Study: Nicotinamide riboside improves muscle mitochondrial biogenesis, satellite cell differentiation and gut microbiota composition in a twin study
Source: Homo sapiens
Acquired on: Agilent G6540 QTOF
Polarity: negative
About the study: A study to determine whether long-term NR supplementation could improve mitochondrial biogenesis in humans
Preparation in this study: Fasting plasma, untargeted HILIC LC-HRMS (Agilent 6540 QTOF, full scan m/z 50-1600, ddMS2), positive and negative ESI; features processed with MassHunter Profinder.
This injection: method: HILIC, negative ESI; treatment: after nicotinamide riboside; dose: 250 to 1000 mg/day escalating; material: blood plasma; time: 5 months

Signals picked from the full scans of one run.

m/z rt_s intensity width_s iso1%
416.998 135 9.6e2 8 -
578.996 135 9.2e2 13 -
763.007 135 8.6e2 16 -
362.994 135 8.4e2 12 -
192.990 135 8.2e2 9 -
733.007 135 8.2e2 23 -
569.006 136 1.0e3 7 -
572.994 136 8.7e2 10 -
565.005 136 8.2e2 7 -
593.001 136 8.1e2 7 -
710.995 136 7.9e2 13 -
600.994 136 7.9e2 16 -
370.996 136 9.5e2 17 -
616.998 136 7.9e2 40 -
346.996 136 7.8e2 13 -
426.985 137 1.1e3 4 -
512.995 137 9.1e2 6 -
455.000 137 8.7e2 6 -
599.000 137 1.0e3 32 -
414.994 137 9.2e2 20 -
560.997 137 8.0e2 11 -
352.987 137 7.8e2 11 -
398.994 137 7.6e2 6 -
418.997 138 1.0e3 7 -
368.987 138 1.0e3 22 -
426.993 139 9.8e2 6 -
342.998 139 9.8e2 5 -
256.985 139 7.8e2 13 -
496.999 139 7.7e2 10 -
464.994 139 7.5e2 6 -
488.998 139 9.1e2 12 -
629.002 139 9.0e2 8 -
723.003 139 8.4e2 14 -
585.001 139 8.2e2 16 -
685.001 139 7.8e2 10 -
711.008 139 7.7e2 20 -
392.983 140 9.5e2 6 -
596.997 140 9.1e2 28 -
322.994 140 8.8e2 9 -
672.991 140 7.8e2 6 -
834.998 140 7.7e2 7 -
510.998 140 7.5e2 12 -
528.992 140 8.4e2 8 -
558.994 140 8.4e2 18 -
428.999 140 8.1e2 5 -
394.995 140 7.8e2 4 -
620.998 141 1.1e3 11 -
367.001 141 9.5e2 6 -
743.001 141 9.4e2 9 -
248.961 141 8.9e2 13 -
228.991 141 8.1e2 51 -
775.007 141 8.1e2 19 -
495.002 141 7.9e2 9 -
549.001 142 1.0e3 24 -
490.992 142 1.0e3 19 -
488.994 142 8.6e2 6 -
733.005 142 7.9e2 12 -
183.015 142 1.1e3 6 -
718.992 142 8.6e2 11 -
664.997 142 7.8e2 16 -
655.000 142 7.7e2 27 -
286.974 142 7.5e2 3 -
671.003 143 8.6e2 36 -
465.000 143 8.5e2 4 -
292.987 143 7.7e2 44 -
344.985 143 1.1e3 15 -
306.997 143 1.1e3 9 -
613.000 143 9.7e2 26 -
302.989 143 9.4e2 7 -
372.993 143 9.0e2 3 -
406.996 144 9.5e2 17 -
436.998 144 7.9e2 15 -
462.992 144 7.8e2 14 -
514.996 145 1.1e3 7 -
374.995 145 9.8e2 7 -
560.996 145 9.8e2 11 -
450.990 145 9.6e2 12 -
811.002 145 9.0e2 25 -
696.998 145 8.6e2 18 -
640.997 145 8.2e2 6 -
238.995 145 8.0e2 10 -
753.010 145 7.5e2 2 -
531.001 145 9.9e2 8 -
570.996 145 9.5e2 23 -
569.004 145 9.3e2 15 -
618.996 145 9.2e2 17 -
551.001 145 8.6e2 5 -
659.010 145 8.3e2 9 -
735.004 145 8.3e2 23 -
669.000 145 8.0e2 24 -
516.994 145 7.8e2 4 -
226.995 146 1.1e3 32 -
512.999 146 1.1e3 4 -
534.998 146 9.0e2 35 -
617.000 146 8.8e2 15 -
328.992 146 7.5e2 20 -
484.996 147 1.1e3 15 -
540.996 147 1.0e3 23 -
334.995 147 9.5e2 6 -
426.989 147 8.0e2 8 -
657.002 147 7.9e2 17 -
424.989 147 1.0e3 25 -
693.002 147 9.7e2 24 -
584.995 147 8.6e2 11 -
614.994 147 8.3e2 8 -
438.996 148 1.1e3 20 -
466.997 148 1.0e3 25 -
556.990 148 8.9e2 17 -
118.993 148 8.7e2 59 -
272.994 148 8.2e2 7 -
402.996 148 7.8e2 9 -
561.003 148 7.8e2 17 -
414.998 148 7.7e2 4 -
384.992 148 1.1e3 20 -
550.997 148 1.0e3 54 -
322.993 148 9.2e2 11 -
392.989 148 8.4e2 28 -
342.029 148 7.8e2 9 -
492.994 149 1.1e3 7 -
600.999 149 9.3e2 10 -
366.986 149 9.1e2 6 -
631.000 149 9.1e2 39 -
665.002 149 8.9e2 4 -
563.005 149 8.6e2 7 -
480.993 149 8.5e2 18 -
362.993 149 8.1e2 11 -
458.998 149 7.8e2 8 -
719.008 149 7.6e2 14 -
482.993 150 1.2e3 18 -
489.000 150 1.1e3 7 -
729.004 150 9.5e2 28 -
332.997 150 8.6e2 35 -
388.995 150 8.5e2 7 -
681.004 150 8.4e2 18 -
487.001 150 8.1e2 11 -
714.998 150 8.0e2 29 -
830.999 150 7.9e2 17 -
705.002 150 7.9e2 14 -
763.003 150 7.5e2 8 -
324.992 150 1.1e3 45 -
508.995 150 1.0e3 17 -
201.036 150 9.9e2 4 -
434.997 150 9.0e2 35 -
518.996 150 8.5e2 7 -
370.994 150 8.5e2 6 -
506.994 150 8.4e2 35 -
262.993 150 8.4e2 35 -
496.994 150 8.2e2 18 -
559.000 150 8.0e2 8 -
722.995 150 7.9e2 18 -
827.002 150 7.5e2 12 -
538.996 151 1.1e3 30 -
452.994 151 1.0e3 12 -
533.001 151 1.0e3 12 -
542.997 151 1.0e3 41 -
314.992 151 9.8e2 18 -
662.999 151 9.5e2 13 -
513.001 151 9.0e2 4 -
606.995 151 8.9e2 15 -
456.999 151 8.7e2 13 -
921.004 151 8.1e2 31 -
474.997 151 8.0e2 4 -
500.997 151 1.1e3 50 -
514.999 151 1.1e3 18 -
516.998 151 1.0e3 42 -
650.998 151 9.1e2 25 -
661.005 151 8.4e2 12 -
645.005 151 8.3e2 4 -
307.002 151 8.3e2 5 -
365.003 151 8.1e2 9 -
502.992 151 7.9e2 6 -
745.011 151 7.9e2 9 -
567.004 151 7.7e2 6 -
545.001 151 7.5e2 8 -
382.996 152 1.0e3 37 -
348.993 152 9.7e2 12 -
524.997 152 9.5e2 34 -
574.997 152 9.1e2 26 -
636.998 152 8.9e2 47 -
274.994 152 8.3e2 21 -
346.996 152 8.2e2 13 -
410.989 152 8.1e2 3 -
404.994 152 8.0e2 15 -
390.996 153 9.4e2 18 -
605.001 153 8.5e2 23 -
687.004 153 8.5e2 32 -
556.998 153 8.1e2 24 -
191.020 153 1.2e3 7 -
638.999 153 9.6e2 26 -
306.996 153 8.0e2 18 -
641.001 153 7.8e2 15 -
523.001 154 1.2e3 5 -
386.990 154 9.7e2 7 -
292.990 154 8.5e2 4 -
579.000 154 8.5e2 13 -
394.988 154 8.1e2 7 -
422.996 154 1.1e3 9 -
448.991 154 1.1e3 5 -
454.999 154 8.9e2 9 -
396.996 154 8.8e2 4 -
430.995 154 8.0e2 10 -
655.008 154 7.9e2 4 -
418.994 155 1.0e3 5 -
498.996 155 7.7e2 17 -
250.996 155 7.6e2 3 -
809.012 156 7.9e2 10 -
537.001 156 7.9e2 5 -
789.004 156 7.8e2 33 -
731.004 156 9.5e2 13 -
572.998 156 8.6e2 26 -
378.999 156 8.5e2 10 -
654.997 156 8.0e2 18 -
415.000 156 8.0e2 8 -
372.995 157 1.1e3 10 -
342.029 157 1.1e3 11 -
424.991 157 8.7e2 25 -
435.000 157 8.6e2 4 -
314.987 157 8.1e2 5 -
497.002 158 8.6e2 7 -
334.996 158 7.7e2 9 -
713.004 158 8.6e2 35 -
470.990 159 1.1e3 10 -
338.991 159 1.0e3 21 -
412.995 159 8.9e2 4 -
871.009 159 8.3e2 10 -
284.995 159 8.0e2 10 -
406.994 159 9.4e2 24 -
502.997 159 8.8e2 14 -
370.990 159 7.8e2 14 -
513.001 160 1.0e3 7 -
456.995 160 1.0e3 30 -
672.998 160 8.7e2 39 -
774.999 160 8.2e2 4 -
787.006 160 7.9e2 18 -
506.988 160 7.7e2 5 -
244.990 161 1.1e3 14 -
727.005 161 9.0e2 4 -
661.005 161 8.8e2 20 -
436.991 161 7.6e2 4 -
801.007 161 7.5e2 13 -
426.995 161 7.5e2 6 -
581.001 161 1.1e3 13 -
368.992 161 1.0e3 6 -
448.993 161 9.8e2 6 -
582.999 161 9.5e2 17 -
611.001 161 8.0e2 15 -
648.995 161 7.9e2 20 -
366.994 161 7.6e2 13 -
356.995 162 1.1e3 32 -
296.997 162 1.0e3 10 -
622.999 162 9.4e2 43 -
552.997 162 8.8e2 39 -
316.990 162 8.6e2 11 -
460.985 162 8.5e2 4 -
659.005 162 8.1e2 19 -
400.997 162 1.1e3 13 -
428.996 162 9.1e2 24 -
446.993 162 8.4e2 28 -
657.000 162 7.6e2 21 -
336.992 163 8.8e2 23 -
669.007 163 8.4e2 9 -
455.000 163 7.7e2 6 -
344.988 163 7.5e2 4 -
396.994 164 1.1e3 6 -
723.004 164 8.3e2 24 -
520.997 164 9.2e2 24 -
423.002 164 8.5e2 4 -
439.002 164 8.0e2 6 -
865.004 164 7.7e2 13 -
412.985 164 7.7e2 4 -
436.994 164 7.5e2 5 -
518.998 165 1.1e3 7 -
342.989 165 8.0e2 4 -
394.995 165 7.6e2 12 -
336.987 166 9.8e2 5 -
632.998 166 9.8e2 49 -
434.995 166 9.7e2 13 -
681.002 166 9.3e2 12 -
304.991 166 9.2e2 6 -
683.002 166 8.0e2 32 -
699.001 166 7.8e2 29 -
754.997 166 7.8e2 33 -
753.006 166 7.7e2 11 -
464.997 166 1.0e3 41 -
490.995 166 1.0e3 21 -
404.994 166 8.9e2 10 -
741.001 166 8.2e2 26 -
340.999 166 8.2e2 10 -
691.001 167 8.7e2 28 -
851.004 167 8.3e2 6 -
346.994 167 8.2e2 19 -
460.996 167 8.0e2 7 -
534.990 167 7.8e2 6 -
689.001 167 7.8e2 32 -
432.995 167 1.1e3 50 -
318.986 167 9.8e2 15 -
472.999 167 9.4e2 15 -
316.994 167 9.1e2 4 -
763.008 167 8.6e2 9 -
708.998 167 8.4e2 13 -
520.991 167 8.3e2 12 -
392.993 167 8.2e2 10 -
732.998 167 8.2e2 21 -
731.003 167 7.6e2 26 -
566.997 168 1.1e3 48 -
560.994 168 9.2e2 15 -
670.993 168 8.5e2 19 -
338.997 168 8.2e2 6 -
504.993 168 8.1e2 3 -
810.999 168 8.1e2 16 -
625.001 168 7.9e2 14 -
470.996 169 1.1e3 26 -
522.994 169 1.0e3 10 -
640.997 169 7.7e2 8 -
396.998 169 8.6e2 5 -
677.004 169 8.5e2 6 -
775.006 169 7.7e2 16 -
653.000 170 8.2e2 17 -
415.002 170 8.2e2 10 -
360.994 170 7.6e2 5 -
505.001 170 8.8e2 9 -
829.000 170 8.1e2 5 -
455.004 170 8.1e2 5 -
364.993 171 9.0e2 6 -
274.995 171 8.8e2 10 -
392.988 171 8.3e2 20 -
402.999 172 9.5e2 18 -
414.993 172 8.2e2 14 -
423.001 172 7.8e2 3 -
773.005 172 7.7e2 40 -
650.992 172 7.5e2 9 -
476.989 172 8.8e2 8 -
494.999 172 8.1e2 7 -
383.000 172 7.5e2 9 -
426.990 173 9.5e2 6 -
480.992 173 8.7e2 17 -
675.002 173 7.5e2 9 -
487.001 173 1.1e3 4 -
622.994 173 1.0e3 13 -
502.993 173 9.9e2 5 -
813.002 173 9.1e2 23 -
448.997 173 8.4e2 10 -
284.994 173 7.8e2 16 -
508.996 174 1.0e3 13 -
548.997 174 9.9e2 21 -
729.013 174 9.6e2 3 -
230.989 174 9.5e2 15 -
416.999 174 9.4e2 26 -
572.996 174 8.7e2 6 -
600.993 174 8.5e2 8 -
542.997 174 8.5e2 13 -
396.991 174 7.9e2 4 -
532.996 175 9.3e2 33 -
400.992 175 9.1e2 20 -
604.993 175 8.2e2 7 -
584.996 175 1.1e3 16 -
342.990 175 9.8e2 15 -
695.000 175 9.4e2 33 -
574.994 175 9.0e2 20 -
450.991 175 8.8e2 8 -
757.004 175 8.0e2 15 -
298.996 175 7.8e2 17 -
497.000 175 7.7e2 11 -
386.990 176 1.1e3 19 -
466.998 176 9.3e2 26 -
701.001 176 8.9e2 27 -
522.994 176 8.7e2 6 -
498.993 176 8.4e2 10 -
356.988 176 8.1e2 6 -
570.992 176 7.7e2 10 -
250.994 177 9.8e2 14 -
438.996 177 9.5e2 15 -
472.998 177 9.5e2 11 -
556.991 177 8.7e2 9 -
676.997 177 8.4e2 14 -
370.997 177 7.6e2 24 -
488.995 177 7.6e2 12 -
316.989 177 9.9e2 13 -
340.995 177 8.2e2 9 -
346.996 178 1.2e3 2 -
426.985 178 9.9e2 7 -
454.997 178 9.3e2 7 -
563.000 178 9.0e2 3 -
430.995 178 8.9e2 16 -
228.992 178 8.9e2 13 -
647.002 178 8.4e2 29 -
422.996 178 8.4e2 16 -
678.999 178 8.4e2 6 -
495.004 178 8.0e2 5 -
322.995 178 8.7e2 18 -
597.002 178 8.7e2 26 -
521.000 178 8.5e2 16 -
460.988 178 8.4e2 10 -
581.001 179 1.1e3 21 -
483.000 179 1.0e3 11 -
350.990 179 9.5e2 4 -
468.998 179 8.8e2 4 -
668.999 179 8.6e2 9 -
739.002 179 8.1e2 10 52
651.006 179 7.6e2 15 -
